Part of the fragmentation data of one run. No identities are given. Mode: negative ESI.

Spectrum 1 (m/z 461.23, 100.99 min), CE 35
mz <- c(209.04, 313.25, 314.23, 337.17, 339.31, 341.42, 399.35, 414.48, 416.33, 417.37, 419.39, 424.55, 442.31, 443.33, 444.65, 445.51, 446.42, 452.17)
intensity <- c(1322, 844, 675, 731, 1541, 881, 1393, 794, 3564, 3882, 807, 914, 1924, 10000, 1652, 5400, 2839, 872)

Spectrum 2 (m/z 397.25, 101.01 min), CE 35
mz <- c(150.88, 303.09, 325.30, 334.82, 335.45, 337.36, 341.09, 343.38, 351.39, 353.22, 354.24, 359.15, 379.18)
intensity <- c(254, 361, 5327, 349, 449, 329, 252, 10000, 676, 1148, 315, 231, 2451)

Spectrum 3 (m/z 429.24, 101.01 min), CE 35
mz <- c(178.98, 263.26, 279.34, 281.37, 321.32, 323.18, 325.37, 339.41, 341.36, 343.34, 355.38, 357.43, 385.32, 393.20, 409.31, 410.73, 411.37, 413.17)
intensity <- c(653, 2004, 613, 839, 1140, 691, 1736, 7856, 10000, 1150, 693, 917, 930, 522, 890, 1816, 4153, 587)

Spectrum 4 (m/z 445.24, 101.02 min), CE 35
mz <- c(235.32, 277.30, 313.30, 337.43, 339.37, 345.39, 353.29, 354.37, 355.40, 380.88, 383.17, 388.50, 389.68, 401.27, 407.37, 409.44, 426.34, 427.32)
intensity <- c(1880, 2389, 2050, 2437, 3796, 2012, 10000, 4436, 4976, 4644, 2006, 9697, 4158, 7485, 6812, 2217, 3967, 3743)

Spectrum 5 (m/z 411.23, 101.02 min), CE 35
mz <- c(281.36, 295.26, 319.32, 339.26, 342.90, 349.48, 353.25, 357.28, 365.44, 366.56, 367.31, 370.66, 373.56, 381.41, 390.39, 392.39, 393.41, 395.22)
intensity <- c(2366, 496, 347, 10000, 519, 444, 410, 3792, 609, 457, 1510, 365, 358, 323, 754, 6240, 3933, 733)

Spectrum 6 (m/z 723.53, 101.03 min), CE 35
mz <- c(253.34, 297.41, 314.52, 315.32, 387.44, 405.35, 477.41, 592.89, 641.71, 651.63, 663.63, 677.14, 679.46, 686.47, 687.32, 695.58, 705.02, 706.23)
intensity <- c(6807, 10000, 1370, 3230, 5493, 2428, 996, 1965, 1066, 1276, 1698, 2930, 4688, 1022, 3572, 2412, 6133, 5195)

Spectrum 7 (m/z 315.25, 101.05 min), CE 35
mz <- c(253.28, 297.29)
intensity <- c(10000, 7617)

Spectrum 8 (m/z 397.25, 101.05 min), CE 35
mz <- c(271.49, 325.43, 327.27, 335.32, 336.37, 339.38, 343.39, 351.35, 353.24, 354.16, 361.14, 379.32)
intensity <- c(243, 10000, 210, 399, 211, 643, 9385, 863, 1932, 319, 272, 3750)

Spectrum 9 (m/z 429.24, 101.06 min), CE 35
mz <- c(179.16, 263.21, 281.24, 325.40, 339.38, 341.40, 343.28, 355.25, 357.35, 359.63, 366.93, 384.24, 385.31, 387.17, 393.09, 411.16, 412.26, 413.12)
intensity <- c(747, 1237, 1383, 2423, 8018, 10000, 681, 706, 1743, 722, 778, 778, 923, 1061, 1880, 7856, 897, 1588)

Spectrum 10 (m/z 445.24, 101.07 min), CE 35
mz <- c(277.25, 335.45, 336.44, 337.41, 353.27, 355.36, 356.41, 371.14, 380.88, 387.51, 388.36, 389.30, 390.42, 399.11, 401.51, 407.38, 409.42, 427.45)
intensity <- c(2203, 1379, 1271, 2571, 10000, 1573, 1603, 1744, 1267, 2322, 6196, 3472, 2893, 1348, 3743, 2015, 1882, 5566)

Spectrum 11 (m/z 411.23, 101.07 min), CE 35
mz <- c(263.48, 266.06, 281.45, 325.28, 335.93, 337.25, 339.28, 349.33, 351.25, 357.36, 366.37, 367.23, 375.23, 383.37, 390.52, 392.29, 393.30, 396.46)
intensity <- c(365, 457, 1715, 1030, 362, 487, 10000, 1614, 345, 5190, 1241, 2479, 1573, 734, 524, 9609, 8818, 398)

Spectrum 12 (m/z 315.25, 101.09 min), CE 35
mz <- c(253.24, 297.26)
intensity <- c(10000, 7686)

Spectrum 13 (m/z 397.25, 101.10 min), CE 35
mz <- c(297.52, 323.50, 325.39, 327.19, 335.50, 343.34, 351.26, 353.41, 354.27, 359.06, 361.22, 365.42, 367.52, 379.36, 381.49)
intensity <- c(233, 290, 7671, 304, 1569, 10000, 688, 2328, 660, 235, 351, 248, 224, 3403, 448)

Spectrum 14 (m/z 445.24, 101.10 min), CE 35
mz <- c(186.91, 277.32, 337.37, 339.29, 353.30, 354.48, 381.17, 387.33, 388.45, 389.46, 390.47, 401.32, 407.57, 408.68, 409.42, 426.40, 427.28, 429.19)
intensity <- c(1243, 2769, 2898, 2305, 5601, 2185, 1464, 2291, 10000, 4473, 3030, 4783, 5093, 2004, 7637, 2247, 6401, 1715)

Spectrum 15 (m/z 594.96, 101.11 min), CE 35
mz <- c(531.03, 541.11)
intensity <- c(10000, 236)

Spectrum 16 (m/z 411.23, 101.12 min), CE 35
mz <- c(281.37, 323.47, 339.40, 347.58, 348.42, 349.36, 350.32, 351.29, 355.16, 357.40, 365.35, 366.15, 367.28, 368.24, 390.46, 392.27, 393.33, 395.18)
intensity <- c(866, 232, 10000, 420, 579, 771, 313, 578, 523, 4646, 584, 500, 1945, 249, 1036, 8477, 5083, 410)

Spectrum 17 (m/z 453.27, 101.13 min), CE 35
mz <- c(407.35, 435.25)
intensity <- c(10000, 422)

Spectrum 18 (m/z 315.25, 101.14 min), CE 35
mz <- c(253.27, 297.25)
intensity <- c(10000, 7705)

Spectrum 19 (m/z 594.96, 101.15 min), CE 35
mz <- c(531.04, 541.43)
intensity <- c(10000, 234)

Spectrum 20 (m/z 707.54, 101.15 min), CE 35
mz <- c(297.06, 299.34, 315.16, 359.38, 407.43, 479.22, 549.99, 579.56, 609.61, 642.58, 647.82, 653.40, 661.13, 665.38, 671.35, 673.87, 689.04, 690.07)
intensity <- c(287, 10000, 486, 428, 533, 283, 550, 287, 252, 477, 356, 2510, 985, 259, 681, 475, 2705, 1094)

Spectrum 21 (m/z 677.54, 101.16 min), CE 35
mz <- c(339.29, 343.18, 420.70, 451.17, 499.02, 503.39, 561.17, 593.25, 597.28, 613.11, 615.71, 617.38, 631.61, 632.72, 633.79, 641.48, 655.36, 659.67)
intensity <- c(958, 1053, 956, 1312, 1790, 885, 1809, 4116, 1460, 10000, 4990, 1786, 4014, 2263, 5166, 4941, 850, 8047)

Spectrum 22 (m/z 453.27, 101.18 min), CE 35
mz <- c(407.35, 435.07)
intensity <- c(10000, 517)

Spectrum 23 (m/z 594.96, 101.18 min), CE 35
mz <- c(531.08, 577.53)
intensity <- c(10000, 206)

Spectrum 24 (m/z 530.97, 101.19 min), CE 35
mz <- c(169.02, 219.06, 268.99, 281.00, 319.06, 331.08, 332.02, 380.98, 477.35, 478.47, 484.13, 485.28, 494.14, 496.35, 503.46, 512.19, 513.50, 514.54)
intensity <- c(1296, 1412, 2612, 10000, 628, 6904, 1550, 4226, 2377, 773, 1205, 600, 1470, 1359, 800, 2035, 4058, 936)

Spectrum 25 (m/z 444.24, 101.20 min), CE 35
mz <- c(178.90, 260.63, 314.15, 338.46, 353.27, 354.25, 355.42, 387.36, 388.29, 389.28, 398.21, 399.47, 400.35, 407.38, 408.39, 424.91, 425.67, 426.45)
intensity <- c(742, 912, 879, 751, 1832, 1121, 789, 10000, 2467, 3264, 755, 1158, 1201, 3438, 2194, 1896, 1735, 3247)

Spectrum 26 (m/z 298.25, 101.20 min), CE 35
mz <- c(253.27, 254.30, 279.27, 280.30)
intensity <- c(10000, 3250, 4309, 1393)

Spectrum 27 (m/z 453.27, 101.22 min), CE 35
mz <- c(407.34, 435.16)
intensity <- c(10000, 389)

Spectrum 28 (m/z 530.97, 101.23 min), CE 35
mz <- c(169.06, 219.04, 231.01, 268.97, 281.00, 331.06, 381.09, 451.40, 463.57, 471.16, 476.14, 477.30, 484.31, 488.65, 494.31, 496.46, 512.44, 513.46)
intensity <- c(1306, 1656, 1075, 3169, 10000, 7510, 2646, 1237, 834, 771, 724, 837, 2177, 1199, 2150, 821, 2426, 3389)

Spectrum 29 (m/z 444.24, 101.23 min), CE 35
mz <- c(179.07, 259.24, 335.40, 337.28, 353.38, 354.32, 371.12, 387.44, 388.40, 389.40, 390.36, 399.58, 400.40, 402.49, 407.46, 408.57, 425.50, 426.35)
intensity <- c(1126, 807, 870, 641, 2471, 1227, 694, 10000, 3821, 4021, 1118, 2020, 724, 1161, 2163, 2017, 2949, 1052)

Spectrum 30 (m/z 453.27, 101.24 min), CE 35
mz <- c(200.91, 407.42, 408.35, 435.23, 436.13)
intensity <- c(298, 10000, 9033, 681, 450)

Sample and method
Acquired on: LTQ-FT (Thermo Fisher Scientific)
Sample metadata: blank or medium control
Dataset: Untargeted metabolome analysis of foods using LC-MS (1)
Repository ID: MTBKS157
